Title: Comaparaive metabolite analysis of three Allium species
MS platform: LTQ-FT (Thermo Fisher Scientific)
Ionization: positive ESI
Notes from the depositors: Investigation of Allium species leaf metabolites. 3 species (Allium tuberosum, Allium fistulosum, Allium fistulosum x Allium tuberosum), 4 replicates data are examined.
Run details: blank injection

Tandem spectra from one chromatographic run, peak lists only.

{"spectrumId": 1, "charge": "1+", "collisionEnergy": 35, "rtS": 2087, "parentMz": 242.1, "msms": [[71.2, 109], [81.1, 129], [95.3, 104], [109.1, 215], [130.3, 155], [140.2, 123], [163.0, 129], [167.0, 128], [172.0, 143], [177.8, 104], [185.2, 124], [199.3, 191], [200.9, 999], [201.5, 196], [204.1, 435], [205.7, 155], [207.2, 103], [211.3, 163], [214.2, 188], [218.9, 142], [220.5, 191], [221.3, 802], [223.5, 268], [224.2, 836], [225.1, 101], [229.4, 142], [232.4, 188], [234.7, 462]]}

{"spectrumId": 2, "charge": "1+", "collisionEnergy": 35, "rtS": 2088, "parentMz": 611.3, "msms": [[174.2, 29], [195.1, 126], [196.1, 53], [224.3, 31], [236.2, 55], [237.2, 44], [334.3, 22], [365.2, 62], [366.2, 111], [367.3, 50], [368.2, 54], [369.2, 93], [370.1, 23], [397.3, 457], [398.2, 939], [399.2, 167], [435.2, 29], [436.2, 71], [437.2, 131], [438.2, 28], [445.0, 25], [448.2, 409], [449.2, 999], [450.3, 174], [578.3, 330], [579.2, 100], [592.4, 44], [593.1, 81]]}

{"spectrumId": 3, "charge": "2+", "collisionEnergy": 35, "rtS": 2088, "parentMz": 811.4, "msms": [[308.2, 39], [538.2, 33], [666.1, 173], [667.0, 40], [679.8, 386], [680.5, 523], [681.3, 36], [722.7, 194], [723.6, 44], [727.7, 92], [736.3, 815], [737.0, 999], [737.9, 68], [788.1, 254], [789.0, 73], [792.7, 32], [793.6, 152], [794.5, 43], [801.7, 84], [994.6, 42], [1065.5, 106], [1066.5, 88], [1164.5, 251], [1165.5, 183], [1166.6, 59], [1221.5, 89], [1222.5, 64], [1223.6, 31]]}

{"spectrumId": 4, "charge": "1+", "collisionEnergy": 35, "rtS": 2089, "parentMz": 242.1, "msms": [[71.2, 259], [95.3, 128], [100.3, 123], [121.4, 384], [123.1, 141], [127.8, 205], [134.3, 140], [140.1, 161], [144.3, 306], [167.1, 203], [168.0, 256], [171.2, 181], [177.6, 147], [183.5, 174], [186.3, 210], [200.2, 170], [200.9, 735], [204.2, 408], [205.0, 155], [206.0, 363], [213.3, 180], [214.0, 313], [221.2, 239], [223.3, 479], [224.2, 999], [230.0, 248], [232.9, 278], [233.7, 348]]}

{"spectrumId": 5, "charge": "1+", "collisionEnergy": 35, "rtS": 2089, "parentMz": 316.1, "msms": [[133.2, 79], [175.1, 117], [176.2, 111], [203.1, 116], [217.9, 180], [247.3, 98], [255.4, 192], [260.0, 192], [261.1, 572], [270.0, 141], [271.2, 91], [271.9, 413], [273.1, 398], [274.2, 267], [274.8, 134], [279.0, 379], [279.8, 180], [283.2, 110], [284.0, 92], [285.3, 133], [286.1, 469], [287.6, 489], [288.4, 95], [298.0, 999], [300.0, 127], [301.3, 629], [306.8, 431], [309.1, 133]]}

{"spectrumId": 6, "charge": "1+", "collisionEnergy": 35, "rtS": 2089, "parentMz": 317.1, "msms": [[177.2, 126], [203.3, 113], [219.5, 120], [233.4, 138], [250.6, 194], [253.1, 412], [254.9, 139], [260.5, 258], [261.1, 647], [270.6, 130], [271.3, 135], [273.1, 445], [274.2, 687], [276.2, 123], [281.3, 208], [285.2, 145], [289.0, 894], [290.0, 329], [290.8, 150], [293.9, 254], [294.9, 129], [298.2, 619], [299.1, 442], [300.6, 140], [302.3, 240], [308.1, 411], [309.2, 999], [310.7, 116]]}

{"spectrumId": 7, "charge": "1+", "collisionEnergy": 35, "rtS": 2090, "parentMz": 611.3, "msms": [[174.1, 27], [195.1, 148], [196.2, 61], [224.1, 20], [236.1, 52], [237.2, 49], [365.2, 50], [366.2, 110], [367.2, 35], [368.2, 65], [369.2, 101], [397.3, 514], [398.2, 932], [399.2, 159], [435.4, 22], [436.2, 75], [437.2, 144], [438.2, 21], [448.1, 445], [449.2, 999], [450.2, 197], [578.3, 322], [579.2, 75], [592.2, 54], [593.2, 97]]}

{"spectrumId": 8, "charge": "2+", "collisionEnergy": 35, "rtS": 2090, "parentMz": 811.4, "msms": [[308.1, 27], [456.3, 25], [666.1, 153], [666.9, 28], [680.1, 460], [681.0, 107], [722.4, 89], [723.2, 54], [727.7, 48], [728.6, 29], [736.6, 999], [737.4, 177], [788.1, 191], [789.0, 34], [792.9, 20], [793.6, 84], [801.4, 34], [802.0, 52], [994.4, 33], [995.5, 27], [1065.5, 56], [1066.5, 46], [1164.6, 187], [1165.5, 94], [1166.5, 35], [1221.6, 66], [1222.6, 61], [1223.7, 21]]}

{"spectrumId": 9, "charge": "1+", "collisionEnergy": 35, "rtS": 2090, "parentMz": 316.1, "msms": [[121.0, 263], [133.2, 165], [156.3, 303], [187.4, 187], [196.0, 119], [198.3, 211], [227.1, 354], [227.9, 140], [254.4, 193], [256.0, 213], [261.0, 999], [269.7, 235], [270.4, 168], [272.1, 165], [273.1, 322], [274.2, 486], [275.0, 391], [279.0, 453], [280.0, 143], [283.2, 165], [286.9, 225], [288.3, 292], [294.0, 467], [297.3, 545], [298.1, 651], [300.5, 310], [304.7, 259], [306.1, 112]]}

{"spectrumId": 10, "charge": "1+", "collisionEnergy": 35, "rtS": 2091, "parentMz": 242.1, "msms": [[85.2, 102], [99.3, 116], [111.3, 107], [123.3, 186], [130.1, 102], [136.1, 100], [157.1, 159], [166.2, 148], [176.2, 155], [185.3, 169], [196.0, 106], [198.3, 318], [199.1, 172], [200.9, 999], [204.2, 173], [205.3, 263], [209.9, 102], [214.0, 286], [219.0, 132], [220.1, 332], [221.0, 439], [221.9, 127], [223.4, 262], [224.3, 763], [225.3, 288], [227.8, 147], [230.0, 109], [233.1, 243]]}

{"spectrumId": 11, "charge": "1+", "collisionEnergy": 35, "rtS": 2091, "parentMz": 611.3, "msms": [[195.1, 127], [196.1, 74], [224.2, 22], [236.2, 47], [237.2, 42], [365.3, 54], [366.2, 127], [367.4, 25], [368.2, 65], [369.2, 108], [370.3, 20], [380.4, 20], [397.2, 404], [398.2, 917], [399.2, 195], [435.2, 27], [436.2, 73], [437.2, 124], [438.2, 20], [448.2, 437], [449.2, 999], [450.2, 205], [578.2, 296], [579.2, 114], [592.5, 47], [593.3, 90], [594.4, 22]]}

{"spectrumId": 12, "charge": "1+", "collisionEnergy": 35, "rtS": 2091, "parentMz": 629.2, "msms": [[207.0, 332], [223.2, 408], [224.1, 203], [267.0, 132], [297.0, 124], [355.2, 404], [356.2, 288], [371.0, 913], [372.1, 625], [418.7, 106], [444.9, 131], [446.0, 463], [524.3, 260], [542.2, 192], [543.0, 147], [548.9, 999], [558.5, 151], [568.4, 98], [573.6, 701], [579.5, 342], [580.3, 129], [582.7, 158], [592.9, 270], [593.7, 533], [605.9, 98], [610.4, 416], [611.2, 300], [614.0, 276]]}

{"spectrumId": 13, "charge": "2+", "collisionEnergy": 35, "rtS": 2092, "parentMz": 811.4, "msms": [[308.2, 39], [439.1, 23], [538.3, 26], [665.8, 77], [666.6, 79], [680.1, 524], [681.0, 113], [722.7, 137], [723.7, 22], [727.7, 49], [736.6, 999], [737.5, 184], [788.1, 216], [789.1, 30], [793.1, 62], [793.9, 25], [801.6, 36], [802.3, 45], [994.5, 48], [995.5, 27], [1065.5, 71], [1066.5, 39], [1164.5, 176], [1165.5, 118], [1166.5, 48], [1221.6, 86], [1222.6, 51]]}

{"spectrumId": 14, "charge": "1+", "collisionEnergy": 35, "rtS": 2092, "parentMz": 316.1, "msms": [[119.1, 67], [123.2, 65], [160.2, 64], [173.0, 75], [189.3, 128], [219.3, 67], [225.1, 94], [232.1, 80], [244.1, 125], [247.2, 115], [248.9, 72], [256.4, 107], [261.1, 999], [273.1, 394], [274.3, 380], [275.1, 166], [279.9, 101], [280.7, 146], [283.2, 115], [284.0, 67], [287.4, 116], [288.3, 193], [296.5, 150], [297.2, 406], [298.2, 581], [298.8, 116], [300.1, 380], [308.2, 92]]}

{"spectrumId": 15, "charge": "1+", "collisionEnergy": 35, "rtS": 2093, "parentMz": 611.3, "msms": [[174.1, 30], [195.1, 161], [196.1, 79], [224.1, 28], [236.1, 52], [237.1, 45], [354.2, 23], [365.2, 78], [366.2, 136], [367.2, 30], [368.2, 53], [369.2, 131], [397.2, 486], [398.2, 959], [399.2, 227], [435.4, 27], [436.2, 70], [437.3, 138], [438.2, 27], [448.2, 519], [449.2, 999], [450.2, 228], [561.3, 22], [578.3, 345], [579.3, 92], [592.2, 29], [593.1, 132], [594.8, 22]]}

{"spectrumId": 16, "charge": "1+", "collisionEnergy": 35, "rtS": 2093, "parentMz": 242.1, "msms": [[71.1, 149], [85.2, 122], [99.0, 79], [109.1, 131], [166.2, 93], [168.0, 281], [179.2, 134], [185.2, 187], [186.1, 83], [199.2, 91], [200.9, 778], [204.0, 288], [205.1, 92], [206.0, 163], [208.5, 152], [212.3, 110], [213.0, 126], [214.0, 134], [220.4, 116], [221.3, 999], [223.2, 139], [224.2, 624], [225.1, 306], [225.9, 122], [228.4, 121], [230.4, 124], [232.7, 118], [234.2, 340]]}

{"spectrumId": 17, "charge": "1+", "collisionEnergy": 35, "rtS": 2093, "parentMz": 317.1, "msms": [[151.1, 312], [162.4, 196], [209.5, 208], [244.4, 289], [253.0, 479], [254.9, 251], [258.1, 212], [261.0, 941], [270.8, 683], [273.1, 723], [274.0, 753], [275.4, 470], [276.2, 441], [279.1, 306], [280.8, 260], [288.3, 326], [289.0, 440], [291.1, 237], [293.5, 359], [294.3, 209], [297.1, 351], [298.3, 797], [299.1, 999], [300.5, 284], [301.2, 379], [303.0, 259], [309.0, 624], [317.5, 223]]}

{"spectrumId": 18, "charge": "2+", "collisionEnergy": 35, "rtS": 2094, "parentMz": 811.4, "msms": [[308.3, 32], [439.3, 21], [456.3, 21], [666.0, 121], [667.0, 29], [680.1, 521], [681.1, 80], [722.7, 130], [723.5, 24], [727.4, 26], [728.1, 32], [736.6, 999], [737.5, 212], [788.1, 169], [789.0, 52], [793.3, 74], [794.1, 44], [801.7, 62], [994.5, 37], [995.5, 26], [1065.5, 77], [1066.5, 42], [1164.6, 156], [1165.6, 101], [1166.5, 33], [1221.6, 65], [1222.5, 56]]}

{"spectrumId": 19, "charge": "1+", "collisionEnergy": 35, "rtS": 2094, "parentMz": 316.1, "msms": [[174.3, 135], [177.2, 100], [199.2, 134], [201.1, 112], [234.8, 149], [249.6, 136], [250.3, 267], [255.2, 141], [261.0, 999], [270.0, 101], [271.2, 101], [272.0, 267], [272.8, 272], [274.9, 712], [278.9, 180], [280.0, 225], [287.7, 304], [288.8, 346], [292.3, 199], [297.4, 572], [298.2, 603], [299.9, 403], [300.5, 273], [301.3, 288], [304.0, 107], [306.6, 345], [308.4, 158], [315.9, 154]]}

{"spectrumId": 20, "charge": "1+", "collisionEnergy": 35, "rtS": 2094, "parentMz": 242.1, "msms": [[93.8, 131], [102.2, 74], [109.2, 88], [150.3, 101], [152.2, 87], [157.2, 153], [170.0, 153], [172.1, 89], [176.0, 91], [183.1, 91], [184.2, 72], [185.3, 329], [198.1, 104], [201.1, 296], [204.0, 508], [206.1, 150], [210.2, 115], [211.4, 113], [213.8, 189], [214.5, 78], [219.0, 156], [220.2, 85], [220.9, 224], [221.5, 136], [224.2, 999], [225.2, 142], [230.0, 349], [233.4, 266]]}

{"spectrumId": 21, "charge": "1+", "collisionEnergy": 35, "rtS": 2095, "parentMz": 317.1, "msms": [[151.1, 105], [163.1, 241], [209.1, 102], [223.0, 148], [253.1, 315], [261.1, 459], [262.2, 363], [271.0, 942], [272.1, 159], [273.0, 655], [273.9, 698], [276.9, 125], [279.1, 323], [279.9, 92], [281.1, 247], [285.0, 147], [286.9, 100], [288.3, 196], [289.2, 225], [290.1, 199], [295.0, 169], [296.7, 193], [298.2, 337], [299.3, 999], [301.0, 260], [307.7, 239], [308.8, 453], [309.6, 192]]}

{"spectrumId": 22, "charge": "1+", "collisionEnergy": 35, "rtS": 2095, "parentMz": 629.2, "msms": [[207.0, 231], [208.3, 151], [223.2, 379], [267.0, 160], [342.1, 138], [355.1, 370], [356.2, 671], [371.0, 999], [372.0, 958], [388.2, 192], [429.1, 174], [446.1, 725], [531.5, 196], [543.0, 261], [548.9, 676], [549.7, 134], [568.4, 217], [573.2, 260], [574.0, 365], [579.4, 558], [582.9, 264], [592.2, 247], [593.6, 557], [597.3, 163], [605.4, 189], [610.5, 636], [611.3, 507], [614.0, 371]]}

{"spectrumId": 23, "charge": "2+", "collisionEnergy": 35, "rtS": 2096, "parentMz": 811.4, "msms": [[308.3, 22], [439.2, 27], [456.4, 24], [538.3, 23], [665.8, 65], [666.6, 67], [680.1, 498], [681.0, 107], [722.4, 58], [723.1, 95], [727.8, 32], [728.6, 22], [736.6, 999], [737.5, 228], [787.9, 103], [788.6, 132], [789.3, 23], [793.2, 87], [794.1, 59], [801.8, 84], [994.5, 38], [1065.5, 75], [1066.5, 53], [1164.5, 173], [1165.5, 132], [1166.8, 27], [1221.5, 62], [1222.6, 53]]}

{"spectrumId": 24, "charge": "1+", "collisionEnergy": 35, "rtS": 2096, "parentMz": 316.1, "msms": [[135.4, 85], [148.0, 82], [150.4, 92], [203.2, 78], [206.9, 86], [228.2, 122], [240.0, 75], [246.4, 91], [247.2, 98], [252.1, 91], [254.1, 137], [261.1, 999], [264.9, 163], [270.1, 247], [272.0, 182], [273.0, 315], [274.6, 320], [284.4, 73], [288.1, 356], [289.2, 84], [293.3, 238], [294.1, 82], [297.3, 516], [298.2, 273], [300.1, 140], [301.4, 93], [306.5, 298], [308.2, 174]]}

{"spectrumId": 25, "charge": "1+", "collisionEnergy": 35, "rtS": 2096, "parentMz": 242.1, "msms": [[85.0, 91], [107.2, 63], [114.2, 93], [121.1, 125], [123.0, 78], [124.6, 84], [127.1, 94], [149.2, 59], [166.4, 122], [167.1, 89], [171.2, 139], [172.2, 133], [186.3, 163], [196.1, 183], [199.1, 257], [201.1, 999], [204.1, 502], [205.1, 58], [206.1, 175], [209.8, 148], [214.1, 160], [219.0, 97], [221.0, 256], [221.8, 317], [224.2, 510], [225.1, 197], [231.9, 67], [232.6, 187]]}

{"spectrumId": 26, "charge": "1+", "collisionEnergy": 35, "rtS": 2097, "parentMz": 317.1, "msms": [[95.4, 91], [151.4, 76], [159.6, 82], [202.3, 83], [207.0, 88], [219.2, 74], [253.1, 153], [255.2, 91], [257.4, 81], [261.1, 999], [261.9, 131], [271.1, 384], [272.9, 534], [274.1, 309], [275.1, 138], [275.9, 81], [280.3, 87], [281.1, 77], [288.9, 260], [289.9, 135], [291.8, 79], [294.8, 75], [295.7, 75], [298.3, 725], [299.2, 539], [301.0, 168], [307.6, 282], [309.0, 289]]}

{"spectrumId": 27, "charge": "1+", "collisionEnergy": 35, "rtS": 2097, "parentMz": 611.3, "msms": [[195.2, 129], [196.1, 43], [236.2, 56], [237.2, 28], [365.2, 63], [366.3, 102], [367.2, 31], [368.3, 55], [369.3, 86], [397.3, 423], [398.3, 999], [399.3, 165], [414.3, 26], [435.4, 23], [436.3, 89], [437.3, 125], [438.3, 30], [442.9, 21], [448.2, 393], [449.2, 994], [450.2, 222], [561.2, 21], [578.2, 266], [579.3, 88], [592.4, 51], [593.2, 80]]}

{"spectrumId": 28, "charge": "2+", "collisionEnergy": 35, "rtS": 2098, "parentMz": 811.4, "msms": [[308.1, 31], [665.8, 73], [666.6, 66], [671.3, 21], [680.1, 524], [680.9, 75], [681.5, 34], [722.4, 73], [723.0, 75], [723.7, 22], [727.8, 38], [736.6, 999], [737.5, 191], [787.8, 103], [788.6, 134], [793.1, 71], [794.0, 59], [801.8, 70], [994.5, 24], [995.5, 28], [1065.5, 73], [1066.5, 50], [1164.5, 183], [1165.5, 112], [1166.6, 23], [1221.6, 73], [1222.6, 36], [1223.5, 23]]}

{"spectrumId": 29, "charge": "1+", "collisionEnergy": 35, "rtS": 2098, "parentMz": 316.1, "msms": [[133.3, 369], [148.1, 341], [218.6, 201], [232.3, 287], [235.9, 237], [250.0, 317], [252.0, 199], [258.3, 336], [261.0, 835], [269.1, 320], [270.1, 280], [272.5, 718], [273.3, 201], [274.4, 487], [275.1, 814], [279.1, 213], [279.8, 278], [287.5, 418], [288.1, 182], [290.8, 248], [293.0, 489], [297.3, 999], [298.3, 620], [300.2, 425], [301.1, 516], [307.5, 493], [308.2, 190], [309.1, 173]]}

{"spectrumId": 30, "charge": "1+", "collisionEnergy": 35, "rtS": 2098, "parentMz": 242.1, "msms": [[71.0, 107], [72.7, 171], [85.3, 157], [87.1, 153], [95.2, 224], [98.9, 108], [130.3, 146], [149.1, 214], [158.2, 397], [165.9, 122], [168.2, 135], [172.3, 116], [184.0, 206], [196.2, 231], [197.3, 166], [198.0, 227], [201.0, 820], [204.1, 521], [206.3, 330], [208.5, 113], [213.8, 399], [214.5, 129], [221.3, 979], [223.2, 999], [224.1, 911], [225.3, 489], [226.9, 316], [229.9, 160]]}

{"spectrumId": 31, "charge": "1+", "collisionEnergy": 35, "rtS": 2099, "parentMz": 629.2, "msms": [[207.1, 192], [223.1, 433], [224.2, 225], [267.0, 399], [268.0, 208], [355.1, 811], [356.1, 454], [371.0, 999], [372.0, 973], [445.3, 434], [446.0, 292], [523.8, 352], [532.4, 187], [543.4, 332], [548.7, 992], [549.5, 290], [567.6, 236], [573.7, 512], [579.5, 816], [582.6, 203], [583.4, 258], [593.7, 422], [596.9, 161], [610.3, 502], [611.1, 397], [614.0, 223], [617.1, 197], [617.9, 227]]}

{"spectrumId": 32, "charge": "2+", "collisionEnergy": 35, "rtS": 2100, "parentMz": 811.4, "msms": [[308.2, 29], [456.2, 22], [665.7, 51], [666.6, 91], [680.1, 493], [681.1, 70], [722.4, 67], [723.0, 68], [727.7, 33], [736.6, 999], [737.5, 184], [787.9, 130], [788.6, 81], [793.2, 91], [794.1, 44], [801.7, 58], [994.4, 33], [1065.5, 53], [1066.4, 52], [1164.5, 170], [1165.6, 90], [1166.5, 38], [1221.7, 59], [1222.6, 47]]}

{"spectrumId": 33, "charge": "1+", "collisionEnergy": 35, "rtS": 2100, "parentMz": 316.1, "msms": [[120.0, 102], [151.1, 117], [158.4, 189], [176.3, 135], [177.1, 128], [185.2, 131], [187.2, 219], [213.3, 130], [216.1, 192], [219.5, 115], [255.4, 141], [260.3, 454], [261.1, 999], [264.9, 114], [270.5, 143], [273.1, 292], [274.3, 391], [279.1, 509], [280.0, 276], [284.8, 120], [286.9, 156], [288.7, 162], [295.7, 233], [297.2, 643], [298.1, 648], [300.1, 336], [301.1, 385], [302.2, 189]]}

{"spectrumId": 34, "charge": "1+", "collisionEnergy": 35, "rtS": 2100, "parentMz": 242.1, "msms": [[109.3, 316], [119.9, 160], [130.4, 148], [136.1, 215], [148.1, 146], [157.1, 216], [159.4, 169], [168.4, 310], [171.1, 325], [172.2, 263], [181.3, 180], [191.0, 225], [196.1, 194], [197.4, 129], [198.0, 142], [199.3, 242], [200.5, 383], [201.1, 999], [204.0, 589], [205.4, 311], [206.4, 347], [212.1, 144], [214.1, 160], [218.8, 198], [221.3, 942], [224.3, 959], [233.2, 538], [234.3, 696]]}

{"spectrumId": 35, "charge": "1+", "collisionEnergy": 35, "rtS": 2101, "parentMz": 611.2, "msms": [[174.2, 34], [195.2, 145], [196.2, 67], [236.2, 60], [237.2, 44], [337.3, 21], [365.2, 62], [366.2, 135], [367.4, 39], [368.3, 64], [369.3, 116], [397.2, 408], [398.3, 993], [399.3, 141], [435.2, 27], [436.2, 55], [437.2, 119], [438.2, 28], [445.1, 34], [448.2, 438], [449.2, 999], [450.3, 185], [578.2, 330], [579.2, 73], [592.5, 61], [593.3, 61]]}

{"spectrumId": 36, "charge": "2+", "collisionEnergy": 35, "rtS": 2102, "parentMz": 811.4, "msms": [[308.2, 35], [456.2, 25], [665.8, 92], [666.6, 84], [680.1, 451], [681.0, 87], [722.7, 110], [723.7, 25], [727.8, 36], [728.6, 21], [736.6, 999], [737.5, 187], [788.1, 208], [789.2, 40], [793.2, 91], [794.1, 45], [801.7, 64], [994.4, 33], [995.4, 21], [1065.5, 72], [1066.5, 33], [1164.6, 175], [1165.6, 98], [1166.6, 42], [1221.6, 66], [1222.5, 35]]}

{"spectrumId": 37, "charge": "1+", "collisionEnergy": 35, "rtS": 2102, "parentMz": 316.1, "msms": [[123.2, 146], [150.2, 162], [151.0, 167], [213.2, 182], [222.0, 228], [244.8, 186], [255.9, 211], [258.1, 174], [261.0, 883], [261.8, 171], [268.1, 178], [270.4, 251], [273.0, 839], [274.3, 168], [275.0, 468], [279.3, 138], [280.3, 184], [281.1, 150], [286.8, 342], [288.5, 277], [294.2, 215], [297.4, 999], [298.3, 193], [300.3, 160], [301.5, 282], [305.7, 146], [306.7, 170], [308.4, 504]]}

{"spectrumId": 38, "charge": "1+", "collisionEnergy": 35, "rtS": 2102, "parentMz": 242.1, "msms": [[81.1, 184], [88.2, 133], [116.3, 227], [123.3, 143], [130.0, 275], [135.1, 181], [150.0, 148], [165.9, 137], [167.3, 257], [169.3, 138], [181.0, 129], [185.3, 388], [186.1, 354], [192.3, 137], [196.6, 401], [199.2, 261], [200.7, 833], [204.1, 628], [205.0, 370], [212.3, 134], [219.2, 150], [221.3, 127], [223.3, 474], [224.3, 999], [225.2, 163], [233.2, 160], [234.8, 246], [242.4, 254]]}

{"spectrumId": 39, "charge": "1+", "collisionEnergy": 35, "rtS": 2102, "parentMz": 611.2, "msms": [[174.2, 20], [195.0, 140], [196.2, 63], [236.2, 56], [237.2, 29], [365.2, 68], [366.3, 141], [367.2, 30], [368.4, 50], [369.3, 103], [381.3, 27], [397.2, 424], [398.2, 999], [399.4, 147], [436.4, 97], [437.3, 86], [438.3, 23], [448.2, 433], [449.2, 891], [450.2, 186], [578.3, 304], [579.2, 72], [592.3, 46], [593.2, 50]]}

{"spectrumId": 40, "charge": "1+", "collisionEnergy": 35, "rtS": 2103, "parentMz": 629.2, "msms": [[207.2, 248], [223.1, 377], [224.2, 149], [267.0, 218], [268.0, 269], [355.0, 462], [356.1, 534], [370.9, 889], [372.0, 937], [415.2, 161], [445.0, 281], [446.0, 354], [523.8, 283], [542.2, 214], [543.2, 492], [548.9, 956], [573.6, 999], [579.3, 410], [580.2, 301], [582.7, 258], [583.5, 176], [593.6, 517], [597.8, 183], [610.3, 403], [611.3, 448], [613.7, 206], [615.2, 137], [617.0, 267]]}

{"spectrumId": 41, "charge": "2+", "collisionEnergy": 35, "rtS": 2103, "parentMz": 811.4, "msms": [[308.2, 21], [439.2, 22], [665.8, 74], [666.5, 74], [667.3, 23], [679.8, 262], [680.6, 284], [722.7, 128], [723.5, 21], [727.7, 39], [728.6, 24], [736.6, 999], [737.5, 175], [788.1, 176], [789.0, 44], [793.1, 66], [794.0, 52], [801.6, 45], [994.5, 44], [1065.4, 64], [1066.4, 37], [1164.6, 186], [1165.6, 111], [1166.6, 33], [1221.6, 65], [1222.6, 40]]}

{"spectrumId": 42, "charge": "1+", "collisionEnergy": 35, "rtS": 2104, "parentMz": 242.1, "msms": [[88.2, 178], [94.1, 116], [100.3, 104], [120.1, 137], [123.2, 168], [155.1, 221], [157.3, 187], [167.9, 118], [176.2, 199], [181.2, 104], [184.9, 307], [186.1, 190], [195.9, 116], [199.6, 171], [201.0, 999], [204.1, 850], [205.5, 153], [209.2, 141], [210.4, 115], [212.6, 114], [213.8, 490], [219.1, 574], [221.3, 495], [223.2, 764], [224.1, 784], [225.1, 274], [233.2, 177], [234.3, 304]]}

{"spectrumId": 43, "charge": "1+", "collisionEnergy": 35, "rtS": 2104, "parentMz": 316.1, "msms": [[147.3, 138], [162.1, 252], [174.3, 84], [206.0, 161], [216.2, 139], [220.1, 150], [228.2, 83], [236.2, 106], [241.2, 122], [243.4, 95], [250.1, 151], [255.3, 208], [260.5, 260], [261.2, 465], [269.4, 81], [270.4, 604], [272.1, 190], [273.0, 470], [279.1, 333], [280.0, 105], [287.7, 488], [288.5, 221], [292.7, 246], [297.3, 999], [298.4, 478], [300.4, 346], [306.5, 113], [309.1, 119]]}

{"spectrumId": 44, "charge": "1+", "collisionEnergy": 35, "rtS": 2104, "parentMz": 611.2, "msms": [[174.2, 26], [175.1, 22], [195.0, 146], [196.2, 45], [224.1, 25], [236.2, 54], [237.1, 30], [337.3, 36], [365.2, 67], [366.2, 135], [367.5, 46], [368.3, 73], [369.1, 127], [370.3, 21], [397.3, 505], [398.3, 999], [399.2, 149], [435.3, 20], [436.2, 59], [437.2, 110], [448.2, 482], [449.2, 965], [450.2, 193], [561.3, 22], [578.3, 361], [579.3, 81], [592.3, 49], [593.2, 76]]}

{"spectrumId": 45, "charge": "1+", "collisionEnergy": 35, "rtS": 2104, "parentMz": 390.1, "msms": [[251.2, 58], [263.3, 87], [280.9, 47], [282.2, 67], [292.1, 102], [297.1, 91], [298.2, 155], [302.4, 55], [308.0, 999], [309.3, 75], [316.1, 96], [321.4, 92], [322.1, 145], [332.0, 64], [341.0, 50], [343.4, 56], [344.1, 302], [346.1, 72], [349.2, 162], [354.2, 94], [358.1, 66], [360.5, 67], [361.3, 108], [371.2, 178], [372.2, 720], [375.0, 72], [376.4, 52], [383.2, 56]]}

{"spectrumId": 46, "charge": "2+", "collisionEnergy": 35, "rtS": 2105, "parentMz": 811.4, "msms": [[308.3, 26], [666.1, 140], [680.1, 498], [681.0, 105], [722.4, 69], [723.1, 94], [727.7, 38], [736.6, 999], [737.5, 189], [788.1, 209], [789.0, 61], [793.2, 72], [794.1, 40], [801.6, 67], [994.4, 33], [1065.4, 70], [1066.5, 45], [1164.6, 164], [1165.5, 100], [1166.6, 32], [1221.6, 66], [1222.7, 50]]}

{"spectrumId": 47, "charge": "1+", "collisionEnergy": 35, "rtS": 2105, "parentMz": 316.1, "msms": [[133.2, 86], [145.3, 109], [166.0, 119], [177.2, 96], [189.2, 148], [190.1, 141], [201.3, 91], [205.5, 133], [243.4, 130], [259.0, 93], [260.5, 410], [261.2, 185], [269.8, 388], [271.2, 100], [272.1, 389], [273.2, 235], [274.1, 273], [274.9, 547], [286.4, 105], [288.1, 428], [294.1, 147], [297.2, 999], [298.3, 639], [300.1, 474], [302.7, 122], [303.8, 89], [307.1, 651], [308.2, 273]]}

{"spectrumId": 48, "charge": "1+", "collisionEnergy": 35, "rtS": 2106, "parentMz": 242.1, "msms": [[70.8, 219], [95.1, 150], [96.2, 183], [97.0, 299], [122.4, 159], [130.4, 158], [131.4, 124], [167.4, 187], [169.0, 132], [170.2, 156], [185.6, 435], [196.6, 168], [197.3, 276], [199.4, 298], [200.3, 157], [201.0, 999], [204.1, 738], [206.1, 832], [209.3, 146], [210.2, 213], [211.1, 185], [212.5, 369], [221.5, 700], [223.5, 262], [224.2, 842], [225.1, 626], [232.8, 345], [234.2, 441]]}

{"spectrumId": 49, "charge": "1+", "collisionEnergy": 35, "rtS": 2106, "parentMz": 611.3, "msms": [[174.2, 23], [195.1, 137], [196.2, 53], [224.3, 29], [236.2, 48], [237.3, 46], [337.3, 22], [365.2, 59], [366.3, 117], [367.3, 36], [368.2, 49], [369.2, 120], [397.3, 441], [398.3, 978], [399.3, 164], [435.2, 24], [436.2, 85], [437.2, 129], [438.3, 21], [445.0, 25], [448.2, 405], [449.2, 999], [450.2, 178], [578.3, 338], [579.3, 74], [592.4, 39], [593.3, 74]]}

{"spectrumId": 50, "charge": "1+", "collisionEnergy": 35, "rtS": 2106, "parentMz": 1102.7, "msms": [[339.3, 88], [372.2, 44], [391.2, 48], [485.3, 236], [486.2, 208], [487.3, 38], [504.1, 40], [505.2, 25], [536.1, 39], [537.0, 25], [607.4, 66], [608.4, 112], [632.3, 30], [633.2, 32], [647.3, 193], [648.4, 228], [665.2, 808], [666.3, 999], [891.6, 30], [892.6, 99], [893.5, 72], [971.5, 61], [989.6, 31], [1043.8, 64], [1044.5, 256], [1074.4, 30], [1083.5, 70], [1084.6, 423]]}

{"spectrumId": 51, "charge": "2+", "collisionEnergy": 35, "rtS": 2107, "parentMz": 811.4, "msms": [[308.2, 59], [456.3, 32], [666.1, 216], [666.9, 53], [671.5, 40], [679.8, 403], [680.6, 512], [681.5, 32], [722.7, 217], [723.5, 52], [727.3, 31], [728.2, 92], [736.3, 833], [737.0, 999], [737.9, 69], [788.2, 274], [789.1, 65], [792.9, 32], [793.5, 107], [801.7, 89], [994.5, 72], [1065.5, 115], [1066.5, 71], [1164.6, 285], [1165.6, 193], [1166.7, 34], [1221.5, 115], [1222.5, 68]]}
